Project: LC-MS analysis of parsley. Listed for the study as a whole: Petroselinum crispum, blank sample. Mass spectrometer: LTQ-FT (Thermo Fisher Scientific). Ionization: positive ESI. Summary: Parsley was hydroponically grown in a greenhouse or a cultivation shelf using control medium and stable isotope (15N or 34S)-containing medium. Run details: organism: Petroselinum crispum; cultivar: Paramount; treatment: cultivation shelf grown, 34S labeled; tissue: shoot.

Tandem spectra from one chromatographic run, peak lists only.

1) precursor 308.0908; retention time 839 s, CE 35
mz	Abundance
161.9584	232
178.9956	999
233.1167	168
290.2080	58

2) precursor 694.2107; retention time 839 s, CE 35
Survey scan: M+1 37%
mz	Abundance
245.2122	113
377.3870	272
473.2029	232
517.6515	422
521.2094	139
542.0869	331
548.8967	319
583.0018	484
628.3177	400
633.5820	447
634.9055	491
657.2859	76
658.5991	999
675.3099	521
676.3878	364
685.5533	485

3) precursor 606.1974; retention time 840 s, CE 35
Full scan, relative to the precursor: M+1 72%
mz	Abundance
236.2895	276
262.1725	154
277.0969	206
308.7863	181
359.3677	248
377.4379	146
384.1816	263
395.2163	165
399.0811	186
402.3403	132
403.2379	204
429.1351	144
432.2943	223
434.1128	195
438.1417	134
442.3440	175
444.0811	542
456.1561	144
458.5027	180
459.2347	205
460.4723	333
472.0733	133
473.2913	320
474.3051	515
493.2216	184
498.1728	130
504.3419	296
515.1209	291
545.5988	498
547.5590	243
558.4698	144
578.5879	147
587.2768	849
588.2375	901
589.4037	999
590.5546	157

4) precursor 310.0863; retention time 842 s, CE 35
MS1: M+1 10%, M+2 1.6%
mz	Abundance
163.9316	277
164.9662	238
180.9992	999
181.9742	974
235.0721	87
236.1127	255
293.2169	128

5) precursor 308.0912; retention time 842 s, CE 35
mz	Abundance
161.9614	269
179.0099	999
233.0846	161
290.0964	68

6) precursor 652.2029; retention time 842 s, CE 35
mz	Abundance
271.2120	204
272.2568	374
282.0654	142
298.2964	326
344.0634	246
347.1637	373
348.1952	287
353.0840	225
354.2941	165
355.2159	129
372.0825	300
393.0690	327
397.1528	211
425.4120	341
443.2637	187
455.3506	203
471.9571	145
475.2557	248
489.2642	659
490.2609	359
500.0907	268
504.9473	542
519.2349	382
520.4530	179
522.1100	340
532.3718	344
535.4826	234
538.3706	161
576.2307	169
590.3979	208
607.4200	182
612.4581	228
617.1655	494
633.4228	635
634.2024	999
642.6095	447

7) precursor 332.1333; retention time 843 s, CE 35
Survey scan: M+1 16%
mz	Abundance
152.0417	68
170.0217	88
314.1519	999

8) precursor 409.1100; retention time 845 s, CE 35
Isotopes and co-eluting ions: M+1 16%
mz	Abundance
125.9701	60
130.0164	186
138.1676	60
161.8255	59
177.9619	199
215.1402	55
245.9666	116
247.2052	130
261.1926	253
273.9717	53
275.2944	47
278.9695	47
280.1903	635
282.9576	54
286.0046	83
307.2483	108
309.3059	108
317.1356	138
318.0186	67
321.9343	110
323.0402	79
329.2274	72
333.1875	91
349.0833	41
360.3041	93
365.0844	102
373.2316	262
390.9518	999
400.7690	105

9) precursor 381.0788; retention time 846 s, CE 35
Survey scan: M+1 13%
mz	Abundance
129.9327	45
177.0444	48
190.0571	46
200.9438	999
219.0463	671
234.0534	146
235.2350	43
245.0429	47
247.2312	75
251.0083	80
252.0447	184
257.1813	45
260.9969	53
265.0906	125
278.2004	85
290.9562	274
292.1258	79
293.2060	378
306.8348	44
318.1905	56
319.0964	622
320.9268	99
334.9685	87
336.2217	123
337.1568	81
345.0442	159
346.1637	63
352.0895	61
362.0880	316
363.0679	549
364.3736	47

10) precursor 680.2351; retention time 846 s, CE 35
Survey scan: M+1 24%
mz	Abundance
284.1818	999
284.9691	292
291.0036	147
349.3239	233
371.0236	102
379.3049	209
381.2657	178
408.1357	346
416.0496	309
417.3984	117
419.1616	271
426.3194	70
436.0091	210
442.2726	107
469.7363	103
479.4055	300
480.2856	265
543.4661	446
545.2071	346
564.5439	308
599.4223	467
605.5026	341
618.1735	163
635.4642	207
643.4990	210
661.5165	179
662.4683	851

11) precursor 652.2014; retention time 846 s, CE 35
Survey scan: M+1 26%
mz	Abundance
209.8433	53
271.0891	85
271.9769	268
280.9044	57
303.1153	50
309.9456	60
329.1151	119
353.2798	90
357.7704	47
360.3207	78
379.1452	62
408.0707	81
455.2189	91
461.3171	87
463.3400	43
489.2993	204
490.1135	58
502.0941	149
518.3159	94
519.0516	73
519.9188	89
522.3384	999
523.2652	245
532.2535	179
539.9821	102
549.1353	110
559.0252	112
607.3889	66
617.3196	109
618.1633	67
634.4158	494

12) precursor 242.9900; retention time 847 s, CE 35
mz	Abundance
85.0564	239
102.9244	76
109.1310	59
137.0538	168
169.1269	128
177.2164	83
178.1474	56
196.0948	765
197.1156	245
199.9521	65
202.2041	91
214.1514	85
224.0826	169
225.1820	999

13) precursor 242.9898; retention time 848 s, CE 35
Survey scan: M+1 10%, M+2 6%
mz	Abundance
84.9638	83
103.0331	58
108.9212	111
118.9338	58
135.9395	61
165.9343	75
183.1213	41
196.2487	685
197.2301	81
214.1160	193
225.0927	999
234.0948	119

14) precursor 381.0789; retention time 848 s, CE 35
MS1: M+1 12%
mz	Abundance
140.9319	105
176.8932	88
200.9785	829
219.1133	999
251.0996	46
252.1371	50
277.8993	47
291.0937	309
293.0795	398
300.1176	45
306.2836	68
314.1341	78
319.0023	334
329.0084	75
331.3467	43
335.2296	101
335.9839	45
345.1788	86
351.2137	45
352.2364	41
363.1782	390

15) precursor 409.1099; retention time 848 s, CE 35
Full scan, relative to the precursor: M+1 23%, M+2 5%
mz	Abundance
130.1158	83
205.9615	66
214.9908	203
232.1243	46
233.0384	110
245.9891	270
250.1410	47
258.0871	59
273.9880	92
277.9828	42
280.1092	138
288.2668	64
307.1115	999
317.0066	93
320.2113	80
320.9818	50
333.0453	79
335.7005	41
336.9607	45
354.4344	73
363.2786	135
390.0783	54
391.1104	437
397.3673	66

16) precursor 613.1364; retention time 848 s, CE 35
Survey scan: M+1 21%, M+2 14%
mz	Abundance
227.0816	56
243.1137	174
289.1380	53
291.1912	44
340.3916	75
351.1898	91
355.0417	48
373.0824	45
409.1018	999
423.1627	103
427.2053	58
436.4029	104
437.1592	184
451.1469	51
465.3559	91
466.3326	52
480.3566	178
497.2783	62
524.4310	44
533.2941	55
552.4662	77
553.3159	87
594.1032	110
595.4194	132

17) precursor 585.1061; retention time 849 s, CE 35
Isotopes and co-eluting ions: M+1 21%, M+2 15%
mz	Abundance
330.9562	61
332.7226	49
342.0551	42
345.1545	42
358.3579	145
381.1490	999
385.3431	52
405.0526	92
408.9897	211
422.2183	65
423.2207	83
451.0102	57
452.4175	107
455.0991	45
480.1443	50
493.2525	49
523.2956	45
553.1942	48
567.0748	234

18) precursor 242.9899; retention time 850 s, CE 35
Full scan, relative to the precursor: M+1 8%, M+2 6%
mz	Abundance
103.0792	48
129.1676	54
154.9707	247
168.9660	188
172.8803	44
189.8910	70
196.1245	367
196.9430	193
198.1592	170
199.0701	259
214.1724	50
214.9395	187
225.0975	999
226.2552	199

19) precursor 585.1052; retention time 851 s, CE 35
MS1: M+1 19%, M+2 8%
mz	Abundance
341.1465	46
358.4008	72
381.2005	999
422.1595	52
423.2622	130
454.9628	81
463.0291	43
493.1935	73
534.6721	46
549.3217	58
566.3327	99
567.1843	210

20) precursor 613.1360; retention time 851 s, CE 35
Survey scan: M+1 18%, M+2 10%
mz	Abundance
242.9482	135
284.8810	70
289.3199	54
306.2562	46
348.2064	75
355.2869	74
369.2047	47
409.2596	999
429.4943	61
436.2469	81
440.9637	73
450.0731	101
498.4028	55
521.0571	103
533.0056	62
546.4111	42
551.2602	94
569.4993	46
594.5419	87
595.4058	72

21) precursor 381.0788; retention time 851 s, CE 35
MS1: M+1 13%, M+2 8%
mz	Abundance
201.0442	999
219.0418	895
251.1346	81
277.2151	43
279.3408	64
289.0999	44
291.0349	185
293.0145	228
314.0770	84
319.1269	429
344.9559	96
359.9471	63
361.8605	88
363.1142	367
371.3703	48

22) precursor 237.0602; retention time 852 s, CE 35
mz	Abundance
166.0802	44
186.9912	289
191.0478	57
204.0193	94
204.8674	999
219.1408	100

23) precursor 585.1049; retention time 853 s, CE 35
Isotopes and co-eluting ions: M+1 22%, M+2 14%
mz	Abundance
242.9317	60
381.1983	999
387.3655	40
409.1465	51
423.2380	116
492.9643	83
566.5667	68
567.2856	49

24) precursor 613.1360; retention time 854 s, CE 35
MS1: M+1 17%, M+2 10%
mz	Abundance
242.9585	162
291.0931	63
409.1940	999
451.1118	110
463.3042	43
480.2598	51
484.2228	70
521.3011	75
551.2846	111
594.5330	123
595.2971	151

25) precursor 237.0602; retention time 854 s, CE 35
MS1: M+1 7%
mz	Abundance
166.1509	55
169.0954	49
191.0196	140
192.9752	44
203.9367	150
204.7643	999
209.1479	81
219.1533	127
228.2204	53

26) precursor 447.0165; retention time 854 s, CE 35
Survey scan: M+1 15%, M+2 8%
mz	Abundance
151.9166	145
243.0383	999
312.9688	40
314.0857	122
315.1148	43
355.1041	167
428.3254	103
429.2621	147

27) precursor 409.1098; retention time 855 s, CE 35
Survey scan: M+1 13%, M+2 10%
mz	Abundance
246.0317	50
273.1167	108
307.2109	999
317.1083	138
332.7445	57
349.0410	106
364.3224	65
365.4136	44
390.1981	146
391.1699	363
400.7913	72

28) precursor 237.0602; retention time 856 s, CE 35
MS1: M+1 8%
mz	Abundance
113.0161	67
186.1430	47
186.7933	274
191.1149	92
204.2346	337
204.8486	999
218.9664	102

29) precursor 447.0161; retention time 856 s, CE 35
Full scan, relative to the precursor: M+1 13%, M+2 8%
mz	Abundance
152.0222	125
243.0662	999
313.0322	46
314.1690	99
355.1895	152
428.3085	122
429.2179	109

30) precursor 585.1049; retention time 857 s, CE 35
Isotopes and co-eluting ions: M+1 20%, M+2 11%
mz	Abundance
216.1248	54
233.1861	52
261.0254	56
303.1578	163
304.3140	60
320.9604	72
334.0635	61
381.1707	999
382.1801	546
384.3307	64
387.0836	53
395.0187	50
405.1805	126
405.8834	121
410.2273	95
423.0926	399
424.3282	59
433.7903	46
439.1412	55
439.9231	72
451.1878	83
453.1711	47
454.2379	103
455.2905	154
493.1868	210
495.2697	156
505.1559	57
524.1706	181
544.7252	88
549.2227	44
550.2963	105
554.4105	98
557.2549	41
566.9009	351
568.3649	133
577.0135	122

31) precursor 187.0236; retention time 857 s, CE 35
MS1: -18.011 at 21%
mz	Abundance
140.9512	78
143.0101	999
154.9996	68
168.9139	369

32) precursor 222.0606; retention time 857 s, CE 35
mz	Abundance
112.9072	708
143.0682	105
152.1181	98
169.0900	758
176.1637	63
204.1291	999
204.9531	898

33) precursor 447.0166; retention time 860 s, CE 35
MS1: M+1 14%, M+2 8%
mz	Abundance
151.9694	309
152.9726	44
242.9557	999
293.2884	50
313.1087	41
314.2105	261
345.0245	54
355.0732	266
419.3026	119
428.2550	82
429.2146	195

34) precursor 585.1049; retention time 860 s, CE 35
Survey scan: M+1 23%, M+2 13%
mz	Abundance
261.0741	107
325.3198	85
330.9595	129
333.1271	67
356.9010	132
359.8212	101
362.8835	172
377.8494	138
381.0753	999
382.2060	837
387.7286	73
394.1399	68
397.0585	60
399.7816	115
405.0240	496
406.1174	132
409.1430	305
409.9523	69
415.2134	64
423.1176	354
451.5076	213
452.4282	141
466.1960	84
480.6580	82
493.1496	449
493.7587	169
496.0229	183
498.3463	116
505.9772	64
523.1519	185
524.0280	64
548.8788	130
558.2995	77
567.0135	553
568.1785	603
569.3990	67

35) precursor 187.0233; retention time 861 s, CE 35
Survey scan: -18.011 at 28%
mz	Abundance
140.9142	83
143.0365	999
154.9876	97
168.9779	363

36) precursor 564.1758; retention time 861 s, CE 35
mz	Abundance
300.3104	178
310.1224	122
311.3554	79
346.4152	48
360.0048	76
361.2488	60
374.4585	145
413.1743	185
430.0724	104
432.3024	95
440.8668	57
448.0460	107
449.1821	83
453.0431	999
533.0385	43
545.4787	128
546.5414	40

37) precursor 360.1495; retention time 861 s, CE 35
mz	Abundance
127.0058	47
144.9686	40
162.8758	44
180.1454	70
198.1268	86
258.8283	51
270.1833	53
276.8949	50
288.9559	191
293.1460	74
306.3658	48
307.0386	89
324.3209	369
325.0128	999
342.1344	146
342.9268	855

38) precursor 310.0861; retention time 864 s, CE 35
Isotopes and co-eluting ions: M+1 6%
mz	Abundance
163.9987	256
180.9665	999
235.0715	164
292.0851	59

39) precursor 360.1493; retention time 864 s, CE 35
mz	Abundance
126.9982	41
162.9297	64
180.1720	43
198.0855	62
276.7028	67
288.8489	176
293.1661	79
306.9243	107
324.8170	999
341.3589	109
342.7784	928

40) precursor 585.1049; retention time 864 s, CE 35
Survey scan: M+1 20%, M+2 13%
mz	Abundance
241.0569	70
243.1826	91
244.1918	105
302.8989	154
327.1793	61
332.9593	82
363.1669	73
375.3698	73
381.1312	999
382.2786	825
385.0942	55
394.0416	106
394.9089	87
404.8713	240
405.4762	104
409.0742	172
410.3017	98
423.0800	507
424.3159	107
438.3476	65
451.4612	200
452.2485	143
454.2480	124
455.1074	93
466.2003	58
481.3998	64
493.2221	551
494.2205	96
505.0150	425
509.0740	51
523.1805	142
532.5629	73
540.8573	66
542.0314	63
567.1255	786
568.2007	472
